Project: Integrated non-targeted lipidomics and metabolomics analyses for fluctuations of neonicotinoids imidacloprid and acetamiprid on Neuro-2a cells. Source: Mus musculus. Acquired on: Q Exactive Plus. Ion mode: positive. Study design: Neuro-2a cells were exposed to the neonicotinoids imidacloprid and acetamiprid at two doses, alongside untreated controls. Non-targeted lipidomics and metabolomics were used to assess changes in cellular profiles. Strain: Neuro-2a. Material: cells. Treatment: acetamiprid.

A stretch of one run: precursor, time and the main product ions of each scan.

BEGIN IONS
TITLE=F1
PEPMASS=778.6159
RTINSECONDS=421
73.047 15
91.058 100
92.056 9
93.054 5
114.073 5
144.101 5
149.044 4
167.055 32
168.055 7
184.073 6
223.063 26
224.063 10
225.042 13
225.061 5
236.148 19
239.094 4
268.977 11
269.978 6
285.009 45
286.009 22
287.007 14
299.060 56
300.061 29
301.058 17
303.021 5
355.069 42
356.069 28
357.066 22
359.027 43
360.027 30
361.025 22
482.382 7
496.360 5
500.393 12
514.372 18
778.617 15
END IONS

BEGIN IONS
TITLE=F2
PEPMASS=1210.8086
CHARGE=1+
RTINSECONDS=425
203.106 10
219.174 5
259.168 100
260.172 12
END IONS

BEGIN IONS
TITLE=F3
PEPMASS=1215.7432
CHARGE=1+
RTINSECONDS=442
98.107 13
135.074 2
135.085 5
154.110 1
183.012 1
193.894 1
219.175 4
228.037 1
246.740 2
388.101 1
1215.744 100
END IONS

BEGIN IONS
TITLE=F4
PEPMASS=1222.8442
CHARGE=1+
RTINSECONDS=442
98.102 9
98.109 18
107.966 12
123.941 5
155.069 12
163.111 8
203.106 4
205.121 14
219.174 77
259.169 59
260.173 26
261.182 5
415.174 15
471.237 8
563.226 100
564.232 23
619.288 52
620.292 7
675.350 55
676.354 5
731.414 41
732.412 16
787.475 15
805.697 4
843.533 7
941.416 5
END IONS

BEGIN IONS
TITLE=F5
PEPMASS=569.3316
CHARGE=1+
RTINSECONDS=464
123.117 4
240.983 28
254.962 71
254.998 12
255.962 10
256.978 15
258.993 9
268.977 14
270.993 5
272.973 23
274.988 19
323.061 100
324.061 20
325.076 20
337.040 19
337.077 12
339.056 25
340.056 5
341.071 7
357.065 5
368.351 6
405.139 46
406.140 11
407.155 13
421.131 6
487.216 4
END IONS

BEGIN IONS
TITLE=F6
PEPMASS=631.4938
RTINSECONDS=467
418.249 15
474.312 100
475.315 22
530.374 26
531.379 7
END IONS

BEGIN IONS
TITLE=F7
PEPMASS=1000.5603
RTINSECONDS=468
73.047 13
91.058 47
111.044 4
119.085 100
120.089 5
133.064 7
135.080 6
167.055 18
223.063 9
225.042 8
239.094 4
268.978 9
285.009 31
286.009 11
287.007 6
299.061 28
300.061 12
301.058 7
323.061 6
355.069 28
356.069 15
357.067 10
359.027 35
360.028 19
361.025 10
405.139 12
427.250 13
487.216 5
END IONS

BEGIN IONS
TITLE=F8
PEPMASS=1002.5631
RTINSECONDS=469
73.047 5
91.058 38
111.044 4
114.073 7
119.085 100
120.089 16
129.054 4
133.064 7
135.080 5
167.055 14
223.063 5
225.042 5
268.977 5
285.009 12
286.009 7
287.008 7
299.061 16
300.061 10
301.058 11
303.020 6
305.017 4
355.069 12
356.069 9
357.067 11
358.067 5
359.027 16
360.027 13
361.025 16
362.025 6
405.138 6
406.140 6
427.250 6
428.252 7
END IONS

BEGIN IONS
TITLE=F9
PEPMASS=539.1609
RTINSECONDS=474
73.047 9
91.058 33
93.054 5
149.044 12
151.041 4
167.055 65
168.055 15
169.051 20
175.015 6
223.063 5
239.094 10
240.096 6
241.092 6
256.263 46
283.050 5
283.262 68
284.294 81
299.061 69
300.061 49
301.058 100
302.059 20
303.058 4
311.294 31
344.975 8
345.975 9
346.973 26
347.973 6
361.025 14
417.035 9
END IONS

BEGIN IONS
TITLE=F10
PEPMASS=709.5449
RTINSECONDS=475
86.097 8
184.073 100
185.076 30
186.077 15
END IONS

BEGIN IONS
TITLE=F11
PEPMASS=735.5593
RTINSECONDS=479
86.097 7
184.073 100
185.076 27
186.077 14
236.148 4
500.393 5
END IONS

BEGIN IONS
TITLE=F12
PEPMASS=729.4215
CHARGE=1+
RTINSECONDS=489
104.107 24
132.102 5
184.073 24
197.011 5
213.006 6
214.985 5
229.001 30
237.097 10
247.011 10
265.074 12
279.088 11
281.067 15
295.084 10
297.063 17
303.180 20
315.074 5
323.060 6
347.152 6
405.138 7
427.250 100
428.252 24
END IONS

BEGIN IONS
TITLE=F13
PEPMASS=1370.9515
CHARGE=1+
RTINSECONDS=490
98.109 6
439.202 7
495.265 96
496.268 17
551.327 100
552.330 23
607.389 50
608.393 13
663.451 7
END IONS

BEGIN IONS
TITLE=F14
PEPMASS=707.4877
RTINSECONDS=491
55.030 5
366.299 10
439.202 20
495.264 100
551.327 43
607.388 8
END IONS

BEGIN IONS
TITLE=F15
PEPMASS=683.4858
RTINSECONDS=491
118.050 20
338.268 5
440.205 19
441.207 13
495.266 10
496.268 68
497.271 100
498.273 13
552.331 16
553.335 34
609.394 10
END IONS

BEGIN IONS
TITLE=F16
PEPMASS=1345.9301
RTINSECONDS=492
439.202 12
440.205 12
495.264 84
496.268 100
497.271 42
498.274 5
551.327 61
552.330 88
553.333 42
554.336 6
607.389 20
608.392 34
609.395 20
664.455 5
END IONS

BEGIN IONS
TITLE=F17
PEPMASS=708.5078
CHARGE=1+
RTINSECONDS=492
98.104 4
439.202 12
440.205 19
495.264 45
496.268 100
497.271 19
551.327 12
552.330 41
553.334 12
608.393 7
END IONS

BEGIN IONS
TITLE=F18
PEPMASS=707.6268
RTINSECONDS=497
55.030 5
70.066 4
116.071 12
184.073 25
366.299 33
367.302 5
425.372 7
439.202 16
495.265 100
551.327 40
607.390 7
707.627 14
END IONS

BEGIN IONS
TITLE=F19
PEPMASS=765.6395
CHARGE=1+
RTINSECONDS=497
86.097 4
144.101 20
162.112 5
184.073 27
185.076 12
186.077 14
236.148 86
237.152 10
482.383 50
483.386 15
500.393 100
501.396 34
502.400 4
765.643 18
END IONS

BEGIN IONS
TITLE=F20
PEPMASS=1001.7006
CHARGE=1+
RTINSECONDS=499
77.053 4
291.231 15
347.218 100
348.222 13
387.249 5
665.472 4
693.468 67
694.472 21
1001.702 26
END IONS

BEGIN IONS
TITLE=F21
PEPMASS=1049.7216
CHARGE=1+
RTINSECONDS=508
146.981 6
165.127 9
235.168 5
263.124 6
265.139 5
291.231 39
292.235 5
345.202 4
347.218 21
347.257 7
363.213 100
364.216 13
403.244 6
565.387 5
611.390 7
677.472 4
681.466 5
693.468 16
694.470 5
709.462 66
710.465 21
1017.696 20
1018.699 11
END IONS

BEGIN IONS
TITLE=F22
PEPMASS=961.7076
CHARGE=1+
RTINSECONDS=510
99.080 5
109.065 5
165.127 28
191.142 11
235.168 11
261.220 8
289.215 60
290.218 8
291.231 100
292.234 13
345.241 5
347.257 8
END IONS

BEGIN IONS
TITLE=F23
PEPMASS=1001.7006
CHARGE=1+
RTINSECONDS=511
77.053 6
165.127 11
235.169 4
289.215 16
291.231 53
292.234 8
329.208 71
329.245 4
330.211 9
331.223 5
345.202 6
345.242 4
347.218 36
347.257 12
348.221 4
387.248 4
675.458 36
676.460 11
677.473 16
678.479 5
692.453 4
693.468 100
694.471 35
983.691 19
984.693 9
1001.702 47
END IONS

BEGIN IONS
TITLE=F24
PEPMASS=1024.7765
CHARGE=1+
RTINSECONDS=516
86.097 6
146.981 18
165.127 24
191.142 10
221.153 6
235.168 8
261.220 6
289.215 55
290.219 8
291.231 100
292.234 14
345.241 5
347.257 9
627.530 4
END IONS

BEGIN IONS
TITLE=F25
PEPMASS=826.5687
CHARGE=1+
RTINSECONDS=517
86.097 45
95.086 4
146.981 5
162.955 69
184.073 100
185.076 15
186.077 8
END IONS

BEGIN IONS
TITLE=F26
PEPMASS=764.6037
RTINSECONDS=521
86.097 6
91.058 7
167.055 6
184.073 100
185.076 17
236.148 16
301.058 7
302.058 4
482.382 11
500.393 22
501.396 5
END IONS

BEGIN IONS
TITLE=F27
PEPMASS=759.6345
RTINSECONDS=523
73.047 28
91.058 44
149.044 17
167.055 66
168.055 8
184.073 21
225.042 22
226.042 4
227.021 5
239.094 34
240.095 9
241.091 4
281.049 4
285.009 11
299.060 100
300.061 33
301.058 16
344.974 19
345.975 6
355.068 10
359.027 48
360.027 20
361.025 10
415.036 9
END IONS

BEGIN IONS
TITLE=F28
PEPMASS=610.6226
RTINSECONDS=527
74.097 10
91.058 23
167.055 7
189.030 16
239.094 15
268.977 4
281.294 31
282.278 100
283.282 12
285.009 13
299.060 10
299.305 28
309.325 27
310.309 95
311.313 14
327.336 23
355.069 14
END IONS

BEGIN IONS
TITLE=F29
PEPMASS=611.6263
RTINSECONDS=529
57.070 4
74.097 5
85.101 4
91.058 11
95.086 4
167.055 5
189.031 5
239.094 6
281.294 32
282.277 100
283.282 23
285.008 7
299.061 5
299.305 28
300.309 6
309.325 28
310.309 100
311.313 25
327.336 22
328.340 7
355.069 6
END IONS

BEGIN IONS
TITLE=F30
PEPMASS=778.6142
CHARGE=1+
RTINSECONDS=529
86.097 7
95.086 4
120.966 6
164.008 5
184.073 100
185.076 30
186.077 21
236.149 9
500.392 6
514.412 7
778.615 90
END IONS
